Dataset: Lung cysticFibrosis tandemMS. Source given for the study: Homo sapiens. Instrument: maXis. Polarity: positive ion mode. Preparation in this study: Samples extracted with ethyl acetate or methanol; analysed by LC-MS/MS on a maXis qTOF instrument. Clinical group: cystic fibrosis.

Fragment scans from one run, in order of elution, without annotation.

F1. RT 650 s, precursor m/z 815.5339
146.9811 16 | 184.0743 15 | 226.9513 15 | 274.8964 11 | 352.8915 11 | 361.2787 11 | 395.3449 15 | 430.9150 11 | 441.2966 100 | 442.2981 20 | 443.3044 13 | 632.5079 18 | 750.5009 12 | 813.5145 15

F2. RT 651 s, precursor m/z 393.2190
120.9884 65 | 167.0368 61 | 175.9488 72 | 188.9776 62 | 195.1228 72 | 196.0103 85 | 226.9460 73 | 241.1117 75 | 285.7041 65 | 342.1512 70 | 370.7517 90 | 387.3439 70 | 391.0922 100 | 391.1987 68

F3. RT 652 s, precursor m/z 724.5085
177.1701 23 | 184.0720 100 | 271.0735 24 | 308.0742 26 | 325.0668 23 | 361.2791 34 | 427.2248 25 | 519.4442 32 | 540.4753 55 | 541.4092 32 | 541.4822 32 | 583.5092 40 | 619.5984 23 | 722.5115 46

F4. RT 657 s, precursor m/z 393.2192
125.0662 71 | 139.0671 56 | 147.1124 54 | 149.0228 58 | 158.9654 54 | 159.0206 43 | 177.1940 62 | 211.9966 48 | 218.2232 56 | 255.9354 100 | 265.0963 43 | 291.2253 60 | 327.2334 52 | 377.1612 49

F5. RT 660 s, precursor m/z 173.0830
116.9718 9 | 129.9113 9 | 136.0942 7 | 164.0752 10 | 171.1476 7 | 173.0794 100

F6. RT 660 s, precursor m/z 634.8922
121.0629 33 | 158.9659 65 | 201.1068 32 | 226.9484 74 | 247.2109 34 | 290.9165 30 | 336.9020 32 | 362.9290 75 | 430.9120 100 | 455.3008 30 | 498.9060 39 | 526.7816 32 | 569.3118 40 | 570.3115 50

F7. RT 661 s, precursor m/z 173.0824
117.1030 6 | 134.0917 6 | 138.9943 6 | 147.9484 7 | 148.9762 7 | 150.9667 8 | 158.0966 7 | 160.1087 6 | 161.9517 9 | 171.0564 8 | 173.0796 100

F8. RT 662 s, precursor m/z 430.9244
149.0210 22 | 158.9617 29 | 167.0318 7 | 226.9526 100 | 227.0570 7 | 289.1726 9 | 293.1717 7 | 397.2303 8 | 415.2513 10 | 429.1644 9 | 429.2537 8 | 429.2812 11 | 429.3181 24 | 429.4030 8

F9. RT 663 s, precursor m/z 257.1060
133.0869 68 | 148.9860 45 | 220.1436 53 | 239.1511 61 | 246.0830 75 | 255.1118 100 | 255.1900 84

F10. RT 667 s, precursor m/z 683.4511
129.9871 100 | 209.0439 63 | 269.2032 69 | 340.0020 65 | 391.1987 66 | 474.9550 81 | 509.0658 63 | 613.3440 64 | 676.6399 60 | 679.4810 72 | 680.4841 63 | 681.3741 89 | 681.4212 60 | 681.4949 83

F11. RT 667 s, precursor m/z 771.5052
158.9605 57 | 184.0694 33 | 226.9509 100 | 265.9566 29 | 268.9683 23 | 430.9170 39 | 469.9335 26 | 498.8997 47 | 566.8962 66 | 634.8778 31 | 768.5337 22 | 769.4579 43 | 769.5112 29 | 769.5599 24

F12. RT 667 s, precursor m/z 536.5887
197.9751 64 | 201.2000 31 | 218.1116 31 | 226.9500 100 | 254.2471 49 | 265.9625 97 | 283.2815 33 | 319.1720 34 | 371.1044 32 | 407.2130 33 | 411.3626 35 | 447.7591 33 | 469.2362 36 | 506.9673 31

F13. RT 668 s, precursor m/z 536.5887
167.0600 39 | 202.0474 42 | 210.1151 38 | 226.9508 47 | 254.2482 38 | 264.2783 42 | 265.9638 100 | 266.9914 36 | 280.2892 36 | 282.2872 35 | 284.2914 73 | 440.1634 38 | 533.3773 58 | 534.3748 40

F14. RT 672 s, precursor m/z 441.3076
140.1128 37 | 210.1205 42 | 231.0098 49 | 238.9077 35 | 273.0551 35 | 295.1969 45 | 303.1422 34 | 304.9842 47 | 315.1748 37 | 382.2195 41 | 422.8929 35 | 437.8784 44 | 438.2364 100 | 439.2958 34

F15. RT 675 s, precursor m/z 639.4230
197.9789 65 | 226.9466 88 | 283.2566 91 | 302.9797 55 | 322.8110 61 | 338.9278 68 | 363.9492 60 | 436.8720 52 | 507.4642 57 | 570.7008 53 | 595.5561 55 | 596.3477 53 | 637.3030 57 | 637.4097 100

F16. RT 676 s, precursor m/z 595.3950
158.9614 43 | 177.0404 41 | 178.1646 41 | 226.9505 100 | 254.9879 50 | 325.2068 44 | 347.1633 43 | 379.3163 43 | 523.2971 43 | 525.2901 93 | 570.7153 43 | 584.8654 41 | 593.3306 50 | 593.3638 53

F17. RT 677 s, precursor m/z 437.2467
128.9516 71 | 165.0220 60 | 168.9941 69 | 183.1757 61 | 191.0261 64 | 199.1732 63 | 215.7586 89 | 239.2157 69 | 268.8214 61 | 284.8507 67 | 309.9768 73 | 378.1703 61 | 435.2064 100 | 435.3184 71

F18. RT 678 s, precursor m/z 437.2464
129.9907 84 | 149.0248 92 | 177.1093 84 | 226.1526 88 | 243.9436 100 | 248.9249 81 | 260.8796 98 | 265.9651 86 | 300.9782 84 | 351.1558 84 | 354.6577 89 | 372.9923 89 | 421.4057 84 | 433.2455 83

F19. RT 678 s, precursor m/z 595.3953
99.0408 32 | 158.9645 35 | 174.0881 42 | 178.1194 34 | 221.1454 36 | 235.1255 34 | 283.1107 35 | 293.1671 30 | 321.7111 35 | 325.9248 30 | 509.2719 31 | 525.2846 100 | 593.3912 36 | 593.8777 34

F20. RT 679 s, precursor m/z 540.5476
226.9503 67 | 256.2621 46 | 265.9606 34 | 266.2817 39 | 284.2966 46 | 285.2973 23 | 302.3093 35 | 336.9245 31 | 458.9519 24 | 522.5209 100 | 523.5270 60 | 536.5699 27 | 537.5793 33 | 538.5836 24

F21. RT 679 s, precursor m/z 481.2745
170.0587 37 | 226.9460 48 | 233.9281 32 | 265.9617 35 | 311.2003 38 | 399.1634 38 | 412.2262 36 | 414.1673 42 | 441.3014 100 | 457.7914 41 | 478.2860 38 | 479.1827 52 | 479.2539 36 | 479.3476 41

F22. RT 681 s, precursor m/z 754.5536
146.9822 83 | 184.0735 100 | 226.9517 48 | 227.1994 25 | 267.0047 22 | 299.0832 21 | 361.2903 21 | 540.9119 22 | 549.4930 48 | 689.5331 23 | 695.4527 28 | 750.5071 29 | 751.5151 27 | 752.5068 35

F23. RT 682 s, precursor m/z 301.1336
96.9200 77 | 186.8860 85 | 227.0872 98 | 247.9061 74 | 283.1780 81 | 284.0726 64 | 288.0194 89 | 297.7944 69 | 299.1520 68 | 299.2166 100

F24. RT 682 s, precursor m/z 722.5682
174.9345 55 | 196.0023 55 | 226.9541 60 | 243.9408 59 | 304.1588 61 | 325.0638 53 | 341.8868 75 | 362.9240 100 | 420.8836 54 | 437.2429 58 | 448.9138 57 | 588.4511 58 | 598.2401 57 | 686.4254 53

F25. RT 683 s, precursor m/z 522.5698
219.1227 58 | 237.1159 54 | 304.9781 78 | 318.9946 55 | 320.1398 51 | 351.1935 60 | 387.2505 72 | 397.2386 52 | 439.0461 51 | 440.1556 52 | 504.3025 61 | 510.3059 51 | 519.3475 54 | 522.5627 100

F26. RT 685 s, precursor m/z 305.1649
111.1274 61 | 127.0183 76 | 129.9884 89 | 168.9838 69 | 175.0001 79 | 175.8829 81 | 184.0627 61 | 204.8197 100 | 210.1094 61 | 219.0999 70 | 235.2751 60 | 275.0450 90 | 303.1006 77 | 303.1314 97

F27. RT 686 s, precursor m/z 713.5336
103.9712 43 | 158.9630 50 | 177.1225 38 | 184.0725 38 | 228.8261 39 | 304.9850 40 | 420.8954 41 | 440.9630 43 | 582.4958 44 | 647.5648 38 | 662.3143 39 | 711.2791 38 | 711.4263 100 | 711.6652 45

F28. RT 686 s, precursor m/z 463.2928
105.0267 60 | 180.2312 79 | 226.9508 82 | 236.1486 79 | 257.1049 86 | 261.1143 84 | 393.2128 100 | 394.2130 87 | 397.0598 67 | 412.1982 67 | 418.2588 66 | 444.3514 59 | 460.2682 69 | 461.1936 87

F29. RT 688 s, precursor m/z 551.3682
132.9953 60 | 195.1203 55 | 263.2535 55 | 296.2857 60 | 339.7016 56 | 355.2428 57 | 384.2145 63 | 481.2667 100 | 482.2774 63 | 497.7154 66 | 505.4324 56 | 513.1952 58 | 548.3730 58 | 549.3380 56

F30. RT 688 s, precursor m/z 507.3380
144.0783 51 | 197.9820 52 | 200.1123 56 | 284.9047 55 | 335.9244 53 | 421.2200 75 | 437.2355 95 | 438.2452 59 | 441.3041 68 | 469.3254 78 | 496.3094 55 | 504.3979 67 | 504.5338 54 | 505.3171 100

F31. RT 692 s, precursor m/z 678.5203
125.0024 9 | 135.0045 7 | 184.0724 100 | 200.9485 10 | 209.0350 8 | 257.0952 7 | 265.9632 7 | 271.0800 7 | 362.9270 9 | 473.0447 6 | 507.1596 7 | 565.8588 6 | 613.3317 11 | 639.5602 7

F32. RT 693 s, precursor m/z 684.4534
143.0269 63 | 146.9845 87 | 215.1395 73 | 226.9488 93 | 305.1653 82 | 309.3046 72 | 383.2631 72 | 424.1790 77 | 500.9423 70 | 532.3484 76 | 614.4886 100 | 633.5970 68 | 677.2659 79 | 682.4087 66

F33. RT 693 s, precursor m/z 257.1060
130.9930 58 | 134.0941 59 | 173.1157 64 | 176.1759 64 | 182.1191 70 | 187.0600 100 | 190.1199 64 | 195.1230 70 | 210.1729 68 | 215.0171 70 | 226.1527 68 | 254.9848 67 | 255.0642 58 | 255.1945 66

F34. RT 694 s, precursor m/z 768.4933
146.9824 38 | 158.9645 91 | 184.0747 43 | 200.9546 37 | 226.9529 100 | 247.2047 50 | 362.9256 71 | 430.9194 35 | 495.4453 48 | 498.9030 44 | 566.8868 91 | 700.4853 53 | 765.5433 58 | 766.5391 45

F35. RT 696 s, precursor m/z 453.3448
156.0742 11 | 183.1651 12 | 187.0351 100 | 189.0435 11 | 231.0981 10 | 351.1412 12 | 381.3303 10 | 394.2070 10 | 405.3165 12 | 414.1760 12 | 419.2490 23 | 450.2044 19 | 451.1800 11 | 451.2143 11

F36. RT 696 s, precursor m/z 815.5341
129.9885 42 | 188.0109 34 | 194.9980 39 | 200.1292 40 | 226.9560 100 | 310.1347 39 | 370.2084 39 | 409.2271 40 | 472.9086 37 | 498.9128 34 | 538.9009 38 | 608.8752 91 | 750.4947 53 | 769.5604 35

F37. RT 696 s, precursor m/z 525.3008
137.0616 72 | 195.1064 82 | 251.9885 76 | 265.9661 74 | 271.0443 78 | 375.2052 100 | 384.2067 81 | 521.1034 79 | 522.3157 76 | 522.5966 75 | 523.3008 75 | 523.3684 100 | 523.4974 74 | 523.5635 78

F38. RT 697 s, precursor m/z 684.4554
184.0726 89 | 185.0827 100 | 228.1828 52 | 257.1419 49 | 342.0229 67 | 346.7226 49 | 575.4260 49 | 587.2547 49 | 613.3364 85 | 614.4805 66 | 615.3625 55 | 619.5141 52 | 654.2449 56 | 681.2332 53

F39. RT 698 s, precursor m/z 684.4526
257.1018 83 | 273.7596 40 | 281.0125 45 | 336.9422 38 | 396.2159 36 | 401.1735 42 | 412.3235 47 | 503.3241 40 | 524.8428 36 | 547.2957 100 | 613.4708 75 | 614.4826 52 | 637.3939 42 | 680.5198 52

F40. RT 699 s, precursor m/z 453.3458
159.9327 3 | 167.9123 3 | 186.9593 3 | 187.0371 100 | 188.0390 15 | 205.0431 6 | 356.7515 3 | 366.1237 3 | 385.2976 3 | 411.3223 7 | 415.3994 3 | 450.1994 3 | 451.2213 8 | 451.2896 3

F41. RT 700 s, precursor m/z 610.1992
149.0458 14 | 221.0851 21 | 239.0925 22 | 266.9997 24 | 267.9995 12 | 281.0540 16 | 285.0103 24 | 299.0617 21 | 344.9776 13 | 355.0700 100 | 356.0714 35 | 357.0695 16 | 415.0355 13 | 418.9940 12

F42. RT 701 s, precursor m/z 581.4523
158.9670 33 | 205.1075 33 | 226.9512 45 | 227.0931 40 | 268.0002 51 | 294.9550 36 | 315.1473 35 | 362.9256 57 | 493.2514 33 | 511.2426 33 | 541.4423 46 | 554.1555 33 | 578.2450 34 | 579.3497 100

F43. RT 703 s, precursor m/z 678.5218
97.9625 6 | 125.0023 10 | 133.0867 7 | 184.0729 100 | 185.0774 8 | 270.9749 10 | 291.2453 6 | 362.9324 6 | 404.9145 9 | 420.8866 11 | 472.9028 7 | 496.2639 6 | 530.6187 6 | 540.8920 9

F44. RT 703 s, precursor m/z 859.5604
158.9651 37 | 184.0728 100 | 216.9317 32 | 226.9505 36 | 276.1243 35 | 304.9739 32 | 441.2898 40 | 447.9057 43 | 741.8989 32 | 765.7112 32 | 855.7642 42 | 856.5695 55 | 856.7996 46 | 857.4802 41

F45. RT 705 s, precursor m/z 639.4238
142.0601 29 | 178.0263 34 | 200.9543 37 | 283.2778 35 | 420.8827 29 | 437.1879 30 | 486.1012 34 | 542.3044 33 | 554.2998 36 | 569.3137 100 | 572.3985 31 | 608.3538 35 | 622.6274 31 | 637.4152 31

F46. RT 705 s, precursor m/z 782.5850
122.1003 13 | 146.9806 18 | 147.0037 11 | 147.9846 11 | 184.0741 100 | 185.0788 12 | 186.0869 11 | 226.9490 26 | 365.1304 13 | 438.3909 11 | 498.9009 11 | 577.5171 12 | 715.5823 11 | 780.5485 21

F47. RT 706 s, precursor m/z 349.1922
131.1499 28 | 136.1103 34 | 184.0246 38 | 218.1847 30 | 227.1976 33 | 234.1135 46 | 237.2287 42 | 302.3564 32 | 321.1115 46 | 324.2599 42 | 347.1007 33 | 347.1290 47 | 347.1667 100 | 347.2592 33

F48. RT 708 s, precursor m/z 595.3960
102.9007 45 | 127.0316 43 | 170.1031 37 | 243.9433 49 | 461.8994 41 | 464.2926 42 | 525.2916 100 | 526.2966 57 | 528.1744 37 | 528.4213 40 | 592.3895 37 | 593.3193 37 | 593.3660 47 | 593.4390 38

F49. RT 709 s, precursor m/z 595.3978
217.1168 32 | 287.1488 42 | 294.9417 30 | 325.0585 33 | 332.0558 36 | 340.3214 36 | 348.9934 32 | 364.1699 35 | 472.1931 32 | 525.2830 100 | 526.2886 55 | 581.4020 36 | 593.1685 39 | 593.5776 34

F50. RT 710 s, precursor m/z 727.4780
146.9803 29 | 184.0762 100 | 186.0898 23 | 214.1339 23 | 300.9747 22 | 422.8935 21 | 455.0927 22 | 522.4525 48 | 546.4546 21 | 679.3696 22 | 685.6481 23 | 700.3909 25 | 700.4784 23 | 724.5095 40

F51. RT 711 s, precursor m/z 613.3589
113.0589 58 | 129.0578 57 | 221.0847 57 | 266.9967 100 | 313.2780 57 | 383.2710 58 | 430.9255 62 | 432.3184 68 | 529.3370 62 | 578.8762 64 | 610.0836 78 | 611.1996 87 | 611.2498 61 | 611.3293 87

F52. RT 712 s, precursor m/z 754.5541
132.8527 7 | 146.9825 20 | 184.0729 100 | 189.1634 7 | 239.0923 7 | 272.8415 7 | 304.9774 8 | 469.9425 7 | 499.3667 7 | 683.4504 7 | 686.9085 7 | 693.4731 7 | 712.3834 9 | 751.4877 9

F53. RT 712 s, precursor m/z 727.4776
122.1003 21 | 184.0723 100 | 186.0814 29 | 233.1667 17 | 299.1107 17 | 308.3183 21 | 413.2043 18 | 430.9332 17 | 450.3131 18 | 658.3922 18 | 667.4637 20 | 678.9125 18 | 686.4289 22 | 723.5292 27

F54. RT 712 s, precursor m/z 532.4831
156.9923 45 | 175.9565 43 | 200.9429 42 | 226.9500 70 | 307.3096 43 | 363.1595 41 | 451.4410 47 | 481.1702 64 | 517.4256 42 | 529.3089 58 | 529.8191 55 | 530.3233 100 | 530.4849 85 | 530.8213 42

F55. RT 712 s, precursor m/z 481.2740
155.1036 18 | 159.1735 29 | 217.1031 20 | 271.0830 21 | 346.9812 20 | 397.1385 22 | 441.2971 100 | 442.1393 29 | 442.3082 38 | 443.3239 20 | 463.0460 22 | 478.2334 36 | 478.3355 22 | 479.3505 22

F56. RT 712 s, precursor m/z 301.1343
113.0587 57 | 152.9014 85 | 162.9963 83 | 172.1116 78 | 185.1219 68 | 211.0502 74 | 232.9795 89 | 243.1205 72 | 252.0480 58 | 259.2014 63 | 263.1399 66 | 284.1792 100 | 299.1039 91 | 299.1341 58

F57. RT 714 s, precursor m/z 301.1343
119.9729 46 | 133.0868 57 | 168.0797 47 | 172.9820 43 | 208.9544 42 | 221.1481 50 | 227.2547 48 | 231.0929 40 | 255.0766 49 | 275.0313 39 | 282.2910 44 | 283.1741 48 | 299.0620 42 | 299.1140 100

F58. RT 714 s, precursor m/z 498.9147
158.9642 26 | 184.0733 11 | 226.8710 10 | 226.9505 100 | 255.9289 11 | 283.1841 11 | 291.1368 11 | 292.9693 12 | 333.1111 11 | 362.9316 13 | 413.1718 11 | 441.2991 11 | 458.2809 11 | 497.2386 16

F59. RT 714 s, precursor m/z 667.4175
178.1644 10 | 226.9510 14 | 263.8925 13 | 311.2928 13 | 430.9153 18 | 437.2379 11 | 443.2237 10 | 449.2375 10 | 532.4696 100 | 533.4681 42 | 534.4747 12 | 603.4031 13 | 663.4540 11 | 665.3767 16

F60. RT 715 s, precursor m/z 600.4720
158.9658 10 | 226.9502 18 | 273.0652 10 | 286.8653 13 | 330.9939 12 | 417.2784 10 | 498.8958 11 | 532.4699 100 | 533.4792 44 | 534.4811 18 | 596.4010 12 | 597.5001 15 | 598.4531 12 | 598.6964 10

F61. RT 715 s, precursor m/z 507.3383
109.1023 8 | 168.9888 7 | 224.2364 9 | 236.2369 44 | 237.2408 12 | 252.2680 7 | 254.2465 13 | 264.2699 29 | 267.1895 7 | 437.2323 17 | 474.4663 14 | 492.4777 100 | 493.4825 23 | 505.3152 7

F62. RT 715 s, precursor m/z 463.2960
120.9883 12 | 158.9653 11 | 161.0162 12 | 207.1351 11 | 215.1744 12 | 276.1708 13 | 393.2189 18 | 397.0793 14 | 415.2773 12 | 442.1396 13 | 460.4215 13 | 461.2930 16 | 461.3697 12 | 463.2974 100

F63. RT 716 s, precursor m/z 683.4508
123.9053 30 | 176.8975 40 | 178.1088 36 | 184.0725 41 | 226.9520 37 | 265.9635 34 | 271.1292 34 | 508.1279 33 | 577.5414 33 | 613.1627 35 | 613.3426 34 | 613.4738 100 | 679.4875 39 | 681.1130 31

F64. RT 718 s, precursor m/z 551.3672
122.0982 74 | 144.0757 64 | 156.0740 97 | 261.1815 63 | 265.9595 81 | 269.2454 64 | 346.9851 67 | 445.2406 69 | 481.2673 100 | 508.5358 61 | 510.2421 63 | 548.8613 61 | 549.3663 83 | 549.4298 81

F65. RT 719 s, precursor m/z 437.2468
128.8928 96 | 129.9883 89 | 135.0078 95 | 206.0542 95 | 239.0925 87 | 301.0988 75 | 301.1851 80 | 329.1650 87 | 351.7075 100 | 383.3837 91 | 404.1952 86 | 435.1687 89 | 435.2164 87 | 435.3072 91

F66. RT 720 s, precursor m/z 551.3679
123.1181 39 | 131.0862 39 | 132.8803 42 | 255.1688 37 | 291.0384 40 | 298.3458 63 | 416.0885 38 | 425.2169 40 | 439.3421 39 | 481.2598 100 | 482.2598 99 | 510.9928 39 | 549.2342 42 | 549.3389 92

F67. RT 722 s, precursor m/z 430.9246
129.8568 6 | 145.0013 6 | 149.0271 14 | 158.9655 17 | 214.0872 7 | 226.9219 6 | 226.9514 100 | 295.0775 7 | 345.2898 6 | 361.2858 6 | 429.1783 8 | 429.2728 9 | 429.3199 28 | 429.3763 20

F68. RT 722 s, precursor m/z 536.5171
250.2509 8 | 262.2528 100 | 263.2571 29 | 264.2646 10 | 265.9633 6 | 280.2587 9 | 282.2757 5 | 336.9244 5 | 401.9371 5 | 500.4768 9 | 518.4905 58 | 519.4938 32 | 533.4871 5 | 534.3271 5

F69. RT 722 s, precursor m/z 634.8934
158.9647 60 | 164.9196 22 | 199.1141 25 | 226.9521 100 | 242.9221 23 | 273.1934 26 | 362.9258 48 | 371.2841 23 | 430.9097 77 | 482.3276 25 | 566.8907 24 | 569.3157 92 | 584.4944 24 | 617.4349 31

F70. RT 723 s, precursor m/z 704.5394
158.9657 19 | 184.0735 100 | 226.9507 41 | 227.9542 12 | 351.9839 11 | 362.9265 40 | 430.9157 44 | 495.4500 16 | 498.9044 14 | 566.8862 25 | 639.4019 14 | 700.4942 27 | 701.4916 27 | 702.4822 13

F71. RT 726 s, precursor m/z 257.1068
100.0291 87 | 107.9376 100 | 133.0880 81 | 153.1278 89 | 167.0842 78 | 168.9888 67 | 178.1166 90 | 210.9636 68 | 211.9472 86 | 212.9643 94 | 237.1798 78 | 239.1509 73 | 249.2449 98 | 255.2228 73

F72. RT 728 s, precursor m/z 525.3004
130.1654 60 | 240.1336 51 | 330.8495 61 | 345.1498 52 | 375.0894 54 | 395.1989 57 | 417.8033 52 | 422.8651 59 | 438.1790 58 | 521.3483 57 | 522.3006 50 | 522.6078 100 | 523.2680 89 | 523.6767 51

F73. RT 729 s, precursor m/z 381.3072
137.8824 94 | 197.1343 88 | 250.0716 100 | 273.7066 76 | 371.6676 90

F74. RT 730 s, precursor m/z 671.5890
135.1163 88 | 145.0993 70 | 175.1457 70 | 252.8791 71 | 282.9026 76 | 303.2217 74 | 362.9171 71 | 369.3457 71 | 519.0602 73 | 571.2038 74 | 625.1263 70 | 657.8456 73 | 669.3191 82 | 669.5631 100

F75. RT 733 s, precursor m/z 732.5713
184.0739 100 | 185.0735 12 | 226.9516 12 | 371.2462 9 | 439.1956 9 | 495.2624 21 | 552.3370 10 | 622.9012 12 | 663.4515 20 | 663.5180 9 | 687.4401 23 | 688.4412 19 | 689.4615 14 | 729.5154 19

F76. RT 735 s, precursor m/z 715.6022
123.0784 76 | 129.9872 61 | 158.9654 60 | 241.1056 64 | 264.1642 71 | 381.3067 60 | 437.3581 99 | 442.2486 61 | 448.9048 63 | 476.6994 65 | 549.4865 69 | 672.6246 76 | 712.4348 100 | 713.5235 67

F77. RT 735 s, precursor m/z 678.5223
156.0368 8 | 184.0729 54 | 384.1384 9 | 439.2014 19 | 495.2657 100 | 496.2668 36 | 551.3292 34 | 552.3315 21 | 607.3915 23 | 608.4119 10 | 663.4536 99 | 664.4559 48 | 665.4742 9 | 676.4689 8

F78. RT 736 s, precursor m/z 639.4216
232.0849 60 | 265.9620 84 | 280.2294 60 | 295.1941 59 | 300.9745 59 | 330.0070 76 | 359.1718 65 | 486.4528 73 | 557.1661 64 | 569.3159 100 | 636.4233 68 | 637.4803 72 | 637.5472 69 | 637.9064 60

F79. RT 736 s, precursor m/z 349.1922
169.0744 66 | 213.0060 66 | 214.9616 83 | 215.0491 100 | 235.2660 86 | 238.0879 88 | 251.1522 66 | 294.1184 76 | 298.6772 80 | 306.0977 73 | 306.1603 73 | 312.1981 66 | 347.1303 68 | 347.1721 100

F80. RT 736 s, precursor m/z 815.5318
158.9566 64 | 170.1652 68 | 200.9546 70 | 339.2945 65 | 421.2180 63 | 485.7861 73 | 541.3003 77 | 542.2959 65 | 682.9839 64 | 685.4307 79 | 747.1204 74 | 810.5285 67 | 813.6995 82 | 813.7443 100

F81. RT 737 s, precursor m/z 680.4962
184.0735 36 | 383.1382 10 | 439.2012 29 | 440.2132 15 | 495.2654 78 | 496.2701 27 | 551.3265 36 | 552.3368 11 | 607.3865 21 | 608.3953 13 | 663.4533 100 | 664.4578 51 | 665.4680 14 | 677.4470 10

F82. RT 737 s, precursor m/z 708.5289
184.0745 9 | 439.2005 15 | 495.2634 70 | 496.2677 16 | 551.3281 36 | 552.3299 14 | 607.3886 20 | 608.3976 15 | 663.4542 100 | 664.4575 57 | 665.4601 6 | 666.4643 5 | 704.5153 11 | 706.5242 5

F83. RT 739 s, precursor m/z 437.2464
129.9883 73 | 151.0717 73 | 217.0930 70 | 231.0795 77 | 232.1119 74 | 248.9309 71 | 252.8731 74 | 276.1641 76 | 299.0069 82 | 300.9986 85 | 325.2388 73 | 335.1875 100 | 434.2778 74 | 435.2018 86

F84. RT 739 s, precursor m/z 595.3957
147.9967 57 | 150.1269 42 | 184.8866 45 | 296.1858 50 | 303.1389 43 | 319.2000 44 | 401.9623 49 | 469.9426 46 | 525.2919 100 | 526.2878 62 | 527.2925 48 | 549.5045 45 | 555.4995 44 | 593.2130 54

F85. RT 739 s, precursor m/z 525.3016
147.1171 58 | 160.0885 54 | 226.9488 56 | 232.0876 60 | 253.0678 49 | 257.1939 49 | 276.1608 62 | 457.2720 57 | 490.8146 57 | 522.5579 50 | 522.5962 99 | 523.2780 65 | 523.4711 74 | 523.5995 100

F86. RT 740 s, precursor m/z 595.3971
108.0907 32 | 129.9888 28 | 163.1540 26 | 236.9859 27 | 334.1396 25 | 362.9215 39 | 463.9117 26 | 502.7072 29 | 507.2672 25 | 525.2485 29 | 525.2897 100 | 526.2803 54 | 582.5773 25 | 583.1489 27

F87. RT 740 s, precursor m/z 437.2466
107.9687 75 | 162.9914 88 | 170.0977 81 | 228.1765 88 | 230.9829 82 | 325.8134 90 | 367.4418 100 | 368.8962 79 | 369.0491 78 | 369.2020 81 | 385.2560 87 | 434.3600 78 | 435.2023 99 | 435.3410 90

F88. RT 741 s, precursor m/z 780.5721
113.0801 11 | 122.0981 15 | 123.0962 12 | 125.0023 11 | 184.0736 100 | 185.0792 16 | 226.9591 10 | 362.9281 20 | 576.5168 11 | 640.9249 10 | 716.5907 15 | 776.5270 11 | 777.1840 10 | 778.7654 10

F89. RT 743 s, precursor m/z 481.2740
151.1160 61 | 185.1548 47 | 226.9522 49 | 246.9140 69 | 282.2981 70 | 293.1673 100 | 299.0624 50 | 307.1917 59 | 328.2529 59 | 414.9456 55 | 441.2934 96 | 442.2993 71 | 443.3067 78 | 451.2307 54

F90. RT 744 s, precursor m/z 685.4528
133.0869 9 | 197.9846 6 | 210.0431 6 | 230.1191 5 | 265.9847 5 | 331.8817 5 | 512.0237 5 | 546.4777 8 | 613.3391 8 | 614.3398 6 | 617.4190 10 | 683.3167 5 | 683.4335 100 | 683.5977 7

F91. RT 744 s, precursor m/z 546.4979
184.8923 63 | 187.0546 63 | 193.0126 89 | 208.1817 69 | 214.0729 79 | 243.0837 67 | 247.2110 69 | 402.1743 73 | 489.2519 63 | 503.2597 71 | 514.7780 100 | 517.7524 86 | 537.0872 73 | 541.3373 78
